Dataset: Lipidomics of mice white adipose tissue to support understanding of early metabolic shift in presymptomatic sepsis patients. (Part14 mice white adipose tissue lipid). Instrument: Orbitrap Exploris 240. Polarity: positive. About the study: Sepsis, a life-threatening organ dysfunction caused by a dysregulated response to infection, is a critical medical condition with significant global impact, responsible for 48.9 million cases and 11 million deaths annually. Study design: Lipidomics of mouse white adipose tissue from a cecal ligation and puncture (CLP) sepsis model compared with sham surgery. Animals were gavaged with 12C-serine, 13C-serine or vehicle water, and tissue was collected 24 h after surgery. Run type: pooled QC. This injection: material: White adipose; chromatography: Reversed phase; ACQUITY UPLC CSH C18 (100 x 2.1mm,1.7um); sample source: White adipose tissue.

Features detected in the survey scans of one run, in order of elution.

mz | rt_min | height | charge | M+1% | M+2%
1010.323 | 14.33 | 2.2e6 | 1 | 88 | 92
1339.382 | 14.33 | 8.4e5 | - | - | -
942.350 | 14.33 | 5.9e5 | - | - | -
666.640 | 14.34 | 3.5e6 | 1 | 56 | 13
1280.307 | 14.34 | 3.3e6 | 1 | 107 | -
688.622 | 14.34 | 1.7e6 | 1 | 53 | -
1158.289 | 14.34 | 9.6e5 | 1 | 112 | -
670.611 | 14.37 | 5.5e6 | 1 | 53 | 14
870.695 | 14.37 | 2.3e6 | 1 | 53 | -
721.718 | 14.37 | 2.1e6 | 1 | 51 | -
1144.272 | 14.37 | 1.1e6 | - | - | -
1354.255 | 14.37 | 9.5e5 | 1 | 119 | -
678.640 | 14.38 | 3.0e6 | 1 | 50 | 16
772.274 | 14.38 | 3.0e6 | 1 | 79 | 57
630.619 | 14.38 | 2.7e6 | 1 | 46 | 18
1476.242 | 14.38 | 2.0e6 | 1 | 128 | -
660.629 | 14.38 | 1.6e6 | 1 | 38 | -
1368.272 | 14.38 | 9.4e5 | - | - | -
1101.306 | 14.38 | 8.6e5 | 1 | 99 | 60
686.585 | 14.38 | 7.4e5 | 1 | 44 | -
1224.342 | 14.38 | 7.2e5 | - | - | -
1374.362 | 14.38 | 6.5e5 | - | - | -
1448.382 | 14.38 | 5.6e5 | - | - | -
707.703 | 14.38 | 5.6e5 | - | - | -
640.624 | 14.38 | 5.6e5 | - | - | -
700.622 | 14.39 | 2.2e6 | 1 | 46 | -
812.698 | 14.39 | 1.8e6 | 1 | 66 | 20
688.588 | 14.39 | 1.1e6 | 1 | 49 | -
834.679 | 14.39 | 1.0e6 | 1 | 67 | -
1281.376 | 14.39 | 9.9e5 | - | - | -
1146.264 | 14.39 | 8.9e5 | - | - | -
1283.369 | 14.39 | 5.5e5 | - | - | -
693.544 | 14.39 | 5.4e5 | - | - | -
892.244 | 14.40 | 5.3e6 | 1 | 87 | 77
622.614 | 14.40 | 3.2e6 | 1 | 40 | -
720.614 | 14.40 | 2.8e6 | 1 | 52 | 13
644.596 | 14.40 | 2.2e6 | 1 | 45 | -
1233.275 | 14.40 | 1.6e6 | 1 | 87 | 62
1232.275 | 14.40 | 1.2e6 | - | - | -
692.619 | 14.40 | 1.1e6 | 1 | 63 | -
725.570 | 14.40 | 1.1e6 | 1 | 57 | -
966.316 | 14.40 | 9.5e5 | 1 | 80 | 75
1371.272 | 14.40 | 8.7e5 | 1 | 68 | -
741.543 | 14.40 | 8.2e5 | 1 | 55 | -
695.703 | 14.40 | 7.4e5 | 1 | 55 | -
697.574 | 14.40 | 7.4e5 | - | - | -
1280.372 | 14.40 | 6.5e5 | - | - | -
776.676 | 14.40 | 6.4e5 | 1 | 66 | -
817.716 | 14.41 | 1.4e6 | 1 | 59 | -
652.624 | 14.41 | 1.4e6 | 1 | 40 | -
1176.211 | 14.41 | 1.4e6 | 1 | 113 | 102
674.606 | 14.41 | 1.1e6 | - | - | -
604.603 | 14.41 | 1.1e6 | 1 | 47 | -
671.560 | 14.41 | 1.0e6 | - | - | -
1306.400 | 14.41 | 9.7e5 | 1 | 117 | -
990.407 | 14.41 | 8.5e5 | - | - | -
992.408 | 14.41 | 8.2e5 | - | - | -
634.613 | 14.41 | 7.9e5 | - | - | -
1180.208 | 14.41 | 7.3e5 | - | - | -
1248.334 | 14.41 | 7.0e5 | - | - | -
762.661 | 14.41 | 6.0e5 | - | - | -
1251.326 | 14.41 | 5.5e5 | - | - | -
906.260 | 14.42 | 5.7e6 | 1 | 83 | 75
1272.259 | 14.42 | 2.8e6 | 1 | 42 | 21
708.614 | 14.42 | 2.0e6 | 1 | 48 | -
666.604 | 14.42 | 1.5e6 | - | - | -
1257.439 | 14.42 | 9.2e5 | 1 | 102 | -
764.676 | 14.42 | 7.2e5 | - | - | -
652.588 | 14.42 | 6.3e5 | - | - | -
1263.357 | 14.43 | 4.8e6 | 1 | 117 | 79
1262.355 | 14.43 | 3.8e6 | - | - | -
1369.213 | 14.44 | 5.1e6 | 1 | 123 | 89
1387.288 | 14.44 | 3.1e6 | - | - | -
355.070 | 14.44 | 2.5e6 | 1 | 25 | -
1395.398 | 14.44 | 2.2e6 | - | - | -
268.978 | 14.44 | 1.4e6 | - | - | -
1440.461 | 14.44 | 1.1e6 | 1 | 60 | -
1113.342 | 14.44 | 9.7e5 | - | - | -
429.089 | 14.44 | 8.2e5 | - | - | -
1420.389 | 14.44 | 7.6e5 | 1 | 80 | 85
1310.399 | 14.44 | 6.5e5 | - | - | -
225.043 | 14.44 | 6.5e5 | - | - | -
1369.164 | 14.45 | 6.4e6 | 1 | 128 | 79
1389.308 | 14.45 | 5.7e6 | 1 | 113 | -
1368.165 | 14.45 | 4.7e6 | - | - | -
1368.605 | 14.45 | 4.6e6 | 1 | 115 | -
1372.160 | 14.45 | 4.4e6 | - | - | -
1370.100 | 14.45 | 2.8e6 | 2 | 246 | -
359.028 | 14.45 | 2.5e6 | 1 | 36 | 26
1409.410 | 14.45 | 2.4e6 | - | - | -
1370.665 | 14.45 | 2.2e6 | 2 | 235 | -
299.062 | 14.45 | 2.1e6 | - | - | -
1353.356 | 14.45 | 1.7e6 | 1 | 122 | -
1372.097 | 14.45 | 1.6e6 | 2 | 221 | -
1370.037 | 14.45 | 1.4e6 | - | - | -
1127.392 | 14.45 | 1.4e6 | 1 | 96 | 54
285.010 | 14.45 | 1.2e6 | - | - | -
1126.391 | 14.45 | 1.2e6 | - | - | -
628.195 | 14.45 | 1.1e6 | - | - | -
1338.343 | 14.45 | 1.1e6 | 1 | 68 | -
342.103 | 14.45 | 9.8e5 | - | - | -
342.720 | 14.45 | 9.8e5 | - | - | -
342.470 | 14.45 | 9.7e5 | 2 | 52 | -
342.353 | 14.45 | 9.2e5 | 2 | 71 | -
776.232 | 14.45 | 9.0e5 | - | - | -
482.405 | 14.45 | 7.6e5 | - | - | -
288.922 | 14.45 | 7.4e5 | - | - | -
1098.358 | 14.45 | 6.6e5 | - | - | -
342.839 | 14.45 | 6.3e5 | - | - | -
342.340 | 14.45 | 5.9e5 | - | - | -
342.589 | 14.45 | 5.8e5 | - | - | -
1369.559 | 14.46 | 4.8e6 | 1 | 101 | -
1333.343 | 14.46 | 2.8e6 | 1 | 112 | -
203.086 | 14.46 | 2.6e6 | - | - | -
950.285 | 14.46 | 1.3e6 | - | - | -
1383.393 | 14.46 | 1.0e6 | 1 | 94 | 66
342.603 | 14.46 | 9.2e5 | 2 | 68 | -
308.025 | 14.46 | 7.9e5 | - | - | -
1439.461 | 14.46 | 7.7e5 | - | - | -
343.089 | 14.46 | 6.5e5 | - | - | -
342.089 | 14.46 | 6.4e5 | - | - | -
361.366 | 14.46 | 5.5e5 | - | - | -
1386.288 | 14.47 | 5.7e6 | - | - | -
670.611 | 14.47 | 1.2e6 | - | - | -
678.604 | 14.47 | 1.1e6 | 1 | 45 | -
952.285 | 14.47 | 1.0e6 | 1 | 71 | -
829.716 | 14.47 | 8.5e5 | 1 | 64 | -
630.620 | 14.47 | 6.2e5 | - | - | -
1382.389 | 14.47 | 6.2e5 | - | - | -
1100.213 | 14.49 | 1.7e6 | 1 | 93 | 95
1472.339 | 14.49 | 1.6e6 | - | - | -
1422.274 | 14.49 | 1.4e6 | - | - | -
638.656 | 14.49 | 6.8e5 | - | - | -
1474.339 | 14.50 | 2.5e6 | - | - | -
648.604 | 14.50 | 2.0e6 | 1 | 56 | -
683.559 | 14.50 | 6.4e5 | - | - | -
548.504 | 14.51 | 6.4e5 | - | - | -
1429.352 | 14.51 | 5.5e5 | 1 | 139 | -
1040.245 | 14.52 | 3.6e6 | 1 | 85 | 84
1299.366 | 14.52 | 2.4e6 | - | - | -
798.660 | 14.52 | 8.5e5 | 1 | 54 | -
1351.431 | 14.52 | 7.0e5 | 1 | 133 | 73
1234.364 | 14.53 | 1.7e6 | 1 | 118 | -
758.629 | 14.53 | 7.2e5 | 1 | 47 | -
592.676 | 14.54 | 4.4e6 | 1 | 43 | 11
1263.393 | 14.54 | 1.6e6 | - | - | -
1308.304 | 14.54 | 1.0e6 | 1 | 116 | -
963.324 | 14.55 | 1.8e6 | 1 | 91 | 55
656.583 | 14.55 | 1.5e6 | 1 | 36 | -
1295.286 | 14.55 | 8.5e5 | 1 | 109 | -
650.644 | 14.55 | 6.0e5 | - | - | -
661.538 | 14.55 | 5.8e5 | - | - | -
1274.253 | 14.55 | 5.6e5 | - | - | -
962.322 | 14.56 | 1.8e6 | - | - | -
1369.285 | 14.56 | 8.6e5 | 1 | 135 | 80
1357.315 | 14.57 | 4.2e6 | 1 | 102 | 79
844.276 | 14.57 | 1.3e6 | - | - | -
846.277 | 14.57 | 1.0e6 | - | - | -
223.064 | 14.57 | 6.0e5 | - | - | -
682.598 | 14.58 | 5.0e6 | 1 | 46 | 14
1211.294 | 14.58 | 3.7e6 | 1 | 51 | 32
203.086 | 14.58 | 1.9e6 | - | - | -
1111.288 | 14.58 | 1.9e6 | 1 | 79 | 71
687.553 | 14.58 | 1.5e6 | 1 | 51 | -
299.062 | 14.58 | 1.4e6 | - | - | -
1430.366 | 14.58 | 1.2e6 | 1 | 101 | -
845.278 | 14.58 | 1.2e6 | - | - | -
703.528 | 14.58 | 8.5e5 | - | - | -
784.647 | 14.58 | 7.8e5 | - | - | -
1252.230 | 14.58 | 7.4e5 | - | - | -
729.543 | 14.58 | 6.9e5 | - | - | -
680.655 | 14.58 | 6.1e5 | - | - | -
297.098 | 14.58 | 5.9e5 | - | - | -
297.339 | 14.58 | 5.8e5 | - | - | -
709.576 | 14.58 | 5.6e5 | - | - | -
1216.403 | 14.59 | 6.6e6 | 1 | 94 | -
1230.412 | 14.59 | 4.6e6 | 1 | 117 | -
1229.400 | 14.59 | 2.3e6 | - | - | -
359.029 | 14.59 | 1.7e6 | - | - | -
355.070 | 14.59 | 1.5e6 | 1 | 39 | -
1175.350 | 14.59 | 1.4e6 | - | - | -
738.660 | 14.59 | 1.3e6 | 1 | 27 | -
1215.387 | 14.59 | 1.0e6 | - | - | -
1174.351 | 14.59 | 9.8e5 | - | - | -
268.979 | 14.59 | 9.4e5 | - | - | -
1448.382 | 14.59 | 8.5e5 | - | - | -
778.692 | 14.59 | 8.4e5 | - | - | -
227.451 | 14.59 | 7.1e5 | - | - | -
429.089 | 14.59 | 7.0e5 | - | - | -
297.348 | 14.59 | 6.2e5 | - | - | -
724.645 | 14.59 | 5.9e5 | - | - | -
297.082 | 14.59 | 5.9e5 | - | - | -
1417.376 | 14.59 | 5.7e5 | - | - | -
708.614 | 14.60 | 4.1e6 | 1 | 46 | 17
1356.321 | 14.60 | 3.7e6 | - | - | -
1354.334 | 14.60 | 1.9e6 | - | - | -
713.570 | 14.60 | 1.4e6 | 1 | 38 | -
802.692 | 14.60 | 1.3e6 | 1 | 38 | -
832.278 | 14.60 | 8.7e5 | - | - | -
986.757 | 14.60 | 7.3e5 | 1 | 61 | -
